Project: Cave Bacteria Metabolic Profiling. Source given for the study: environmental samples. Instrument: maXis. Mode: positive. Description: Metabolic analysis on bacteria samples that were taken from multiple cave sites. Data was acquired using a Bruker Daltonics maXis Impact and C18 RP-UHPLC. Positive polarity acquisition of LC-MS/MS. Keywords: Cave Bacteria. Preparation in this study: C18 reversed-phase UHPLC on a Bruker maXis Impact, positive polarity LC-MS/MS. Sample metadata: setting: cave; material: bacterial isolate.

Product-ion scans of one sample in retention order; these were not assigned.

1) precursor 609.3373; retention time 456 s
119.081 9
175.052 9
183.155 10
184.130 9
305.247 13
321.229 12
327.225 18
328.235 14
329.242 10
609.337 100

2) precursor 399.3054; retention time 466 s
84.919 7
115.960 11
133.062 11
136.954 6
156.052 10
176.122 7
212.137 7
246.908 7
384.300 7
399.308 100

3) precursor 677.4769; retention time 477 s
89.059 3
129.046 4
177.110 3
235.033 3
281.107 3
345.274 4
347.232 3
351.253 11
428.014 3
677.477 100

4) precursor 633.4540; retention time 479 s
97.104 3
99.047 3
302.137 3
305.245 5
327.234 5
329.242 4
351.245 9
352.246 4
391.185 3
633.453 100

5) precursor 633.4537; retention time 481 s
102.056 13
130.044 14
302.148 16
305.244 13
327.232 23
329.249 23
351.250 47
352.254 17
497.293 12
633.450 100

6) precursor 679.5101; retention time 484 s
305.242 14
306.249 3
349.269 15
350.265 3
351.249 100
351.333 3
352.253 24
353.263 3
354.264 2
677.487 10

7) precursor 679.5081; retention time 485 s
305.247 14
306.251 3
349.239 2
349.271 5
350.307 2
351.249 100
352.252 24
353.264 7
519.249 2
677.478 5

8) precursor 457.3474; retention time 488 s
57.937 6
93.070 8
189.099 6
253.126 7
269.107 6
299.244 6
301.156 6
351.061 6
440.031 6
457.348 100

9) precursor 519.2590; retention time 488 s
251.049 10
307.107 22
308.113 8
320.217 5
351.242 5
363.172 14
364.173 6
419.228 10
517.378 5
519.259 100

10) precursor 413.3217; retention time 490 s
151.072 9
155.080 8
179.041 8
278.212 9
287.249 8
301.138 11
411.330 14
411.346 11
411.471 16
413.321 100

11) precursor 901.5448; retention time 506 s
264.843 11
296.116 10
333.277 10
371.257 10
384.737 11
428.166 10
448.679 11
454.720 10
797.232 10
901.550 100

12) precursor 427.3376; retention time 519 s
153.116 14
186.978 11
193.080 12
202.908 13
236.095 12
271.165 12
369.218 12
389.264 14
425.351 13
427.337 100

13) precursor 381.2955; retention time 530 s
135.111 51
154.983 60
167.148 51
178.079 51
193.033 76
203.202 51
214.250 100
288.980 56
325.219 49
338.351 67

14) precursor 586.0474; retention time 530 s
117.037 11
290.939 11
301.132 16
413.977 14
475.991 28
476.993 12
558.017 100
559.026 16
583.543 23
586.050 35

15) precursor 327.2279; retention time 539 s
66.939 11
84.089 13
93.070 14
94.936 11
95.087 21
153.121 11
167.135 12
180.173 12
325.209 12
327.229 100

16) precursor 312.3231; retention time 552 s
99.044 6
114.093 7
116.107 9
171.098 6
195.118 8
200.210 6
217.119 7
256.262 12
310.307 25
312.323 100

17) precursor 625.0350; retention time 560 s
393.969 3
413.974 2
455.985 3
475.991 4
477.987 7
540.003 12
541.006 4
558.014 5
622.027 100
623.029 33

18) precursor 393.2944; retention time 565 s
95.087 3
132.014 3
149.023 100
150.027 12
157.104 3
211.138 4
229.165 3
304.253 3
347.275 3
381.242 4

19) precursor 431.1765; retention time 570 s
111.121 4
196.094 3
265.249 3
320.216 3
338.335 4
386.332 3
401.135 3
415.147 5
416.156 5
431.175 100

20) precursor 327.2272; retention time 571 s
81.073 12
95.088 15
98.987 12
119.087 14
158.980 13
166.088 12
283.170 12
325.215 17
325.324 22
327.225 100

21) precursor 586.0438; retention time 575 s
288.925 15
290.918 12
413.977 17
455.978 23
475.988 27
558.018 100
559.019 13
582.897 16
583.403 14
586.046 50

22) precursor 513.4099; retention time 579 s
89.062 1
124.092 1
236.164 1
239.146 1
256.264 1
305.058 1
363.795 1
442.409 1
511.226 1
513.410 100

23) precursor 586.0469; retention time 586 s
331.960 11
351.250 13
393.971 21
413.977 12
433.990 13
475.984 18
496.003 19
558.013 100
559.018 28
586.043 43

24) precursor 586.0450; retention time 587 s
245.940 11
411.974 10
455.982 18
475.991 17
494.010 10
495.989 10
558.014 100
558.078 12
559.025 14
586.040 36

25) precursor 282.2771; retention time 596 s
107.088 90
109.070 50
109.102 73
121.099 66
135.113 50
149.017 100
150.029 63
185.097 57
187.110 69
241.155 50

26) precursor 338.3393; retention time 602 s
83.088 33
85.067 34
93.067 32
97.101 43
97.117 28
121.102 51
128.106 29
247.252 31
300.086 28
338.343 100

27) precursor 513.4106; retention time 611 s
125.065 10
127.987 12
169.920 8
175.013 7
177.128 7
185.151 8
285.204 9
309.812 8
511.391 10
513.409 100

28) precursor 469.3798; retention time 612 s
124.091 9
152.998 8
157.972 8
208.171 8
243.004 9
249.225 10
285.238 11
466.547 8
467.368 13
469.385 100

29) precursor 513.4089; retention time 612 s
116.069 7
185.091 7
227.113 8
229.134 8
252.086 8
291.811 8
345.207 8
408.782 9
469.339 7
513.407 100

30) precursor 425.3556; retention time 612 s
138.141 11
162.104 13
189.153 9
255.042 10
256.135 9
281.157 9
372.261 11
422.319 16
423.317 18
425.358 100

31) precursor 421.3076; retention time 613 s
121.108 4
149.026 3
251.061 3
253.125 4
309.180 17
310.183 4
311.182 3
365.243 36
366.251 12
421.307 100

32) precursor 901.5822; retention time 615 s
98.034 1
111.116 1
225.217 1
225.242 1
369.268 2
370.262 1
371.261 1
388.273 1
739.534 1
901.580 100

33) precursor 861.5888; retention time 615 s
97.028 16
127.039 22
183.065 30
201.072 24
299.254 30
313.271 100
314.274 21
369.259 77
370.265 30
387.276 16

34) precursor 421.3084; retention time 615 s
121.097 8
127.158 8
149.022 9
173.012 10
181.086 8
219.132 8
229.086 8
309.184 20
365.239 28
421.307 100

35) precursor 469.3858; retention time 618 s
95.089 9
116.984 7
141.064 8
207.214 9
288.253 6
350.033 8
355.393 6
425.307 6
467.314 7
469.383 100

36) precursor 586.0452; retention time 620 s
159.086 13
351.265 15
393.967 19
413.959 20
421.238 14
455.985 16
475.994 25
558.019 100
559.029 16
586.050 70

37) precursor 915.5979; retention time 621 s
87.046 4
143.143 4
203.086 4
243.097 4
243.224 4
702.154 4
753.549 4
911.636 4
913.574 6
915.596 100

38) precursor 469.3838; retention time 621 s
140.065 7
166.091 6
207.049 6
217.107 6
227.039 6
301.217 6
405.774 6
466.521 7
467.523 9
469.384 100

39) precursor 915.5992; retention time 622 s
111.043 5
163.911 3
164.920 3
416.308 3
437.216 3
622.042 3
664.040 3
753.537 4
913.587 4
915.601 100

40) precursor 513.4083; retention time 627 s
97.102 10
103.055 8
180.870 8
237.171 8
298.292 9
344.193 9
344.226 13
425.225 8
511.555 8
513.411 100

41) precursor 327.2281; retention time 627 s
81.068 6
98.979 6
109.096 6
111.006 6
194.866 6
207.095 6
215.887 10
217.889 8
325.210 13
327.228 100

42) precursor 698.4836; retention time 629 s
100.078 10
109.098 10
133.085 17
173.149 11
251.041 13
355.286 34
356.314 11
363.184 14
419.237 16
698.484 100

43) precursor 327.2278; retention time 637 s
84.042 8
95.085 10
109.118 7
115.967 17
202.852 8
210.880 8
220.857 9
228.133 9
325.213 10
327.229 100

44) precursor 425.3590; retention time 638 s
93.070 14
95.089 14
118.085 13
138.124 13
145.018 14
149.140 13
158.022 12
189.003 12
297.143 16
425.355 100

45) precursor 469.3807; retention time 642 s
110.061 6
171.010 8
188.013 6
233.081 6
287.173 17
288.175 6
325.123 7
363.205 7
369.226 13
469.381 100

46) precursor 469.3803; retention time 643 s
104.970 7
170.997 11
173.122 8
185.013 7
211.150 8
222.118 7
241.074 8
259.093 10
287.173 19
469.385 100

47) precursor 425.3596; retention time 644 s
118.987 11
146.913 12
149.101 11
156.984 17
171.006 11
173.008 20
174.987 27
201.001 11
423.232 16
425.356 100

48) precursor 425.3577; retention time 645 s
131.002 10
147.005 9
163.151 9
174.987 23
186.981 10
189.008 11
199.032 21
311.291 10
343.187 12
425.360 100

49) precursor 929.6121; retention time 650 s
139.150 3
185.048 3
369.276 4
397.188 3
443.139 3
465.310 4
474.159 3
683.357 4
767.569 4
929.614 100

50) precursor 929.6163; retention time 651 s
96.086 3
98.031 3
205.114 3
239.242 3
384.285 4
398.302 5
415.312 3
439.122 2
767.568 3
929.613 100

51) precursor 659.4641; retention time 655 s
132.101 5
165.086 4
186.123 4
214.094 5
347.191 5
373.094 5
413.147 5
420.269 4
648.475 4
659.462 100

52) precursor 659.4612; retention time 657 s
93.070 15
127.047 17
184.092 15
205.188 15
268.133 15
327.302 19
331.154 15
419.258 23
587.409 15
659.461 100

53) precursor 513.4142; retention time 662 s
120.041 10
158.966 12
224.992 10
256.262 26
267.252 10
327.242 10
359.050 9
469.376 12
470.368 15
513.410 100

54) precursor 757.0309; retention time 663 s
115.078 19
115.110 20
117.089 16
123.114 16
283.269 16
294.910 16
305.240 16
422.206 16
755.454 26
757.025 100

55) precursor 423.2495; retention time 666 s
131.004 59
158.994 58
167.039 59
174.995 69
181.054 62
184.986 58
185.009 82
189.005 100
359.206 53
421.229 75

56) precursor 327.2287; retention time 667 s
115.964 13
210.885 12
215.889 14
217.888 9
220.867 9
228.893 12
233.902 15
245.882 10
261.898 8
327.230 100

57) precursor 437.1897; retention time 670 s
130.996 22
140.110 12
145.002 14
174.990 20
177.008 13
189.006 18
284.115 12
314.170 13
378.903 12
437.189 100

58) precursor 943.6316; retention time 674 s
109.031 3
145.069 3
218.980 3
258.157 4
362.281 4
471.281 3
754.924 3
781.576 6
782.597 3
943.628 100

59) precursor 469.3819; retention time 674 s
175.001 12
179.025 9
187.006 9
192.998 12
213.101 12
241.072 13
287.170 9
309.135 11
317.087 9
469.385 100

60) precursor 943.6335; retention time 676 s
126.134 4
127.040 5
239.236 9
398.298 7
620.052 4
651.069 4
772.817 4
781.580 4
802.495 5
943.631 100

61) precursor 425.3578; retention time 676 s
115.965 20
141.002 19
158.995 18
176.983 43
185.010 29
189.018 23
191.002 20
195.070 20
341.203 20
425.358 100

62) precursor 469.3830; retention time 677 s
155.013 7
169.035 8
172.991 8
176.988 10
227.033 12
239.060 8
239.121 8
293.158 7
339.175 9
469.383 100

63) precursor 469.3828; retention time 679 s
108.979 10
144.995 10
174.993 11
187.010 14
213.041 11
222.088 10
229.053 10
339.174 14
341.183 33
469.384 100

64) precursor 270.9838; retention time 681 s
99.969 10
115.965 45
117.959 100
119.954 10
133.973 29
134.972 16
138.090 17
141.985 15
147.073 10
199.160 10

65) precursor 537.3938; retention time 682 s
201.100 2
284.303 2
336.803 2
350.983 2
369.201 3
371.116 2
372.055 2
430.196 2
535.321 10
537.394 100

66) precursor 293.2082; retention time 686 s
90.977 11
115.964 100
117.960 85
119.955 10
133.972 14
135.965 13
166.974 9
213.942 11
229.955 11
231.955 10

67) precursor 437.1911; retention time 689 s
144.992 12
166.943 14
168.047 12
173.010 13
184.986 15
189.005 12
327.221 21
347.218 12
435.324 14
437.193 100

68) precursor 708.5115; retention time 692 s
439.201 34
495.264 87
496.270 38
551.328 89
552.330 43
607.389 100
608.395 48
609.394 14
663.454 83
664.458 41

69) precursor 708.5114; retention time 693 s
439.206 29
495.266 73
496.266 31
551.327 100
552.335 35
607.390 99
608.393 43
663.452 90
664.459 35
665.459 10

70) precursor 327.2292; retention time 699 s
192.874 17
202.860 11
215.890 14
220.872 19
233.900 31
238.876 16
243.882 24
251.907 15
325.213 18
327.229 100

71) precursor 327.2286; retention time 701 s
115.965 14
192.874 11
210.884 24
215.887 13
228.895 18
230.866 13
233.901 29
243.884 20
325.214 14
327.227 100

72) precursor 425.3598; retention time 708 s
158.972 25
170.995 45
173.012 25
174.994 40
176.990 27
185.010 29
189.010 29
213.013 23
213.045 39
425.361 100

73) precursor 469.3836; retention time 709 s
140.073 15
143.000 8
144.997 10
187.008 10
191.006 11
195.065 15
325.216 8
380.996 8
411.275 9
469.387 100

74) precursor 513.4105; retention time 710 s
184.900 12
256.258 25
283.263 19
286.953 11
343.214 13
353.225 10
383.931 12
460.670 12
511.278 11
513.413 100

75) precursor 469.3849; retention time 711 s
134.009 14
151.017 13
160.988 13
179.038 14
203.018 16
209.091 15
338.180 14
339.181 13
466.545 18
469.385 100

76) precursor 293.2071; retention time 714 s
66.919 8
115.964 100
116.970 13
117.959 61
119.954 13
131.073 7
133.974 11
137.964 7
211.948 20
229.956 14

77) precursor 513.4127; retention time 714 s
151.038 10
256.261 18
283.264 14
302.140 10
329.251 11
336.800 11
343.222 14
392.244 10
511.380 14
513.409 100

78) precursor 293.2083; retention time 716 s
115.963 100
116.975 9
117.960 77
118.970 9
121.957 9
133.971 33
229.957 15
230.960 13
231.952 12
291.268 11

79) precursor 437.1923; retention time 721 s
141.023 15
143.027 15
173.007 20
187.025 15
215.083 16
233.139 16
332.182 15
371.193 14
375.179 19
437.193 100

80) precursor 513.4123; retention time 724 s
102.087 10
189.012 8
213.062 10
233.075 9
256.261 23
283.262 18
284.274 15
343.225 13
353.221 10
513.409 100

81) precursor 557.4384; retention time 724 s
80.960 18
133.979 17
169.084 11
233.074 11
250.181 12
277.139 11
285.101 12
287.162 11
397.255 12
557.437 100

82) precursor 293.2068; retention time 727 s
115.964 83
116.971 17
117.959 100
119.955 22
120.087 14
123.115 18
211.945 23
229.961 18
231.954 15
278.127 15

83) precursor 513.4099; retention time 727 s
205.113 8
256.264 22
283.259 17
284.262 8
288.173 9
311.955 10
356.122 8
473.290 8
489.821 8
513.413 100

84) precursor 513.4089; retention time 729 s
89.068 11
112.081 8
168.039 9
204.023 8
256.260 12
257.265 15
283.262 22
343.215 8
511.383 10
513.411 100

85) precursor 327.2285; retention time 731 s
115.963 33
210.884 28
220.865 22
222.870 24
233.902 28
235.899 24
238.879 24
243.888 21
325.216 31
327.229 100

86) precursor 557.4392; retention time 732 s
200.864 16
232.139 15
250.160 14
265.076 13
289.167 14
353.266 15
369.200 15
371.185 13
424.108 19
557.437 100

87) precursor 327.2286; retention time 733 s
115.966 11
192.875 14
210.883 10
215.892 19
217.888 14
220.869 18
233.900 22
245.879 11
325.215 27
327.229 100

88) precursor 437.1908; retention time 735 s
126.123 14
148.968 12
267.104 13
268.127 18
286.102 14
303.132 13
325.227 14
351.190 14
435.316 13
437.195 100

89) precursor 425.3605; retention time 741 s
132.996 22
145.022 19
160.972 16
175.012 18
181.046 23
187.005 16
199.001 21
203.026 16
227.053 18
425.357 100

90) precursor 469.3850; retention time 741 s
135.114 14
146.998 11
157.035 10
158.991 15
173.020 11
213.051 11
229.162 14
321.157 11
329.247 12
469.386 100

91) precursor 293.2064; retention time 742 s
115.963 89
117.959 100
119.956 21
133.976 35
143.091 13
163.123 14
229.955 32
247.963 13
249.964 13
257.168 14

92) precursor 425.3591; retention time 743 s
118.860 16
167.038 15
170.998 16
173.013 15
174.990 16
184.983 14
185.010 17
189.007 25
199.023 19
425.357 100

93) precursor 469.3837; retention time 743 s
169.022 10
180.993 9
200.008 8
201.024 11
308.063 8
340.186 9
397.283 9
440.115 8
467.245 8
469.385 100

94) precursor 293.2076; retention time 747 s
115.963 100
117.960 65
119.959 13
133.977 16
158.060 10
158.964 10
173.099 10
211.942 12
213.946 14
231.004 11

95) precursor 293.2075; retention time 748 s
115.963 97
117.960 100
119.955 29
125.960 21
151.943 15
171.125 15
211.945 25
229.954 22
229.977 13
248.091 15

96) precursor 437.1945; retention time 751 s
86.099 16
132.098 14
149.029 21
175.964 14
198.034 17
265.183 14
283.116 14
303.118 25
393.234 18
437.194 100

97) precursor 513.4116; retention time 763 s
242.042 9
256.259 12
274.275 14
283.258 15
312.211 11
315.204 9
343.220 17
381.209 10
470.333 10
513.413 100

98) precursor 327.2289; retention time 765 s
192.878 9
212.876 9
215.893 12
217.883 13
228.894 10
230.867 10
232.859 9
235.900 9
325.210 8
327.228 100

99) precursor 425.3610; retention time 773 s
126.965 19
141.019 19
173.009 18
174.986 31
185.008 30
186.981 18
186.997 23
199.026 30
239.043 20
425.359 100

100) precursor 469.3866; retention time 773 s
171.034 15
193.119 8
195.072 8
205.009 12
253.126 9
339.182 11
429.171 9
466.521 14
467.533 17
469.384 100

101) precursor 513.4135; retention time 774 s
116.070 10
140.989 10
186.883 10
229.153 9
256.268 15
257.258 14
283.264 24
327.216 13
343.215 17
513.410 100

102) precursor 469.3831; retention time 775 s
156.975 7
188.013 7
201.022 7
213.044 7
314.181 9
320.015 7
337.161 7
421.250 7
466.531 11
469.384 100

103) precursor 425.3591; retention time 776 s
150.972 21
173.014 33
174.989 25
181.048 23
185.008 30
189.035 16
199.018 19
201.001 16
341.189 17
425.360 100

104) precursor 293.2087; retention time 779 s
115.964 100
116.971 8
117.959 77
119.957 12
133.976 18
196.092 7
247.966 10
257.057 7
274.258 7
291.263 8

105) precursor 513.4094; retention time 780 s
130.162 13
170.021 13
172.989 13
178.130 16
256.263 23
284.266 17
343.223 19
391.366 13
500.939 13
513.411 100

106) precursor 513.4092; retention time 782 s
106.084 12
121.063 12
145.903 10
228.247 11
256.269 33
283.263 24
299.197 18
419.837 9
468.110 10
513.411 100

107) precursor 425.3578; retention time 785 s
115.964 18
145.002 13
145.018 25
169.014 16
174.992 14
187.010 26
189.002 13
213.044 17
261.136 14
425.355 100

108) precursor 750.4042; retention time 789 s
240.847 3
328.229 3
343.229 4
373.241 3
435.950 3
694.346 3
709.382 100
710.380 58
711.376 46
712.380 16

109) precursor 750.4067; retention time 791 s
372.864 3
373.234 4
693.362 6
694.351 3
695.361 3
709.380 100
710.382 47
711.380 60
711.514 3
712.381 22

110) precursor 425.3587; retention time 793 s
159.000 22
160.990 15
170.993 18
172.991 15
173.010 19
176.061 14
212.048 15
213.046 19
344.194 14
425.360 100

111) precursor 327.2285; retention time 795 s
115.962 9
215.892 18
220.872 14
233.898 18
243.882 9
245.879 16
246.880 9
261.898 12
325.214 20
327.229 100

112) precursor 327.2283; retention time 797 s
128.967 8
194.866 8
215.887 23
217.890 13
220.866 14
222.878 8
238.881 21
243.896 8
325.210 28
327.228 100

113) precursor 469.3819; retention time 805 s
98.976 9
147.039 9
168.999 9
184.886 13
203.028 10
205.018 16
225.112 9
296.274 11
466.526 16
469.384 100

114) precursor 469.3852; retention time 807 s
90.973 6
162.905 6
163.117 7
183.066 6
188.010 7
237.106 9
322.269 7
368.116 7
466.545 8
469.384 100

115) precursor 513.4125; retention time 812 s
107.967 10
158.967 9
160.025 9
256.264 15
283.268 13
301.144 9
343.220 10
353.180 10
367.163 9
513.412 100

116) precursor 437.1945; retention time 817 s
82.945 17
128.990 15
160.962 15
172.000 14
183.053 14
207.030 15
268.062 15
301.212 14
435.331 19
437.194 100

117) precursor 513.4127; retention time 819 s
251.119 11
256.263 19
257.262 14
283.265 33
305.789 11
311.282 11
327.225 11
343.226 21
348.266 11
513.412 100

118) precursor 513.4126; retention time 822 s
95.085 10
256.273 16
272.254 16
283.266 23
289.806 10
320.929 11
328.232 12
345.235 11
457.813 10
513.411 100
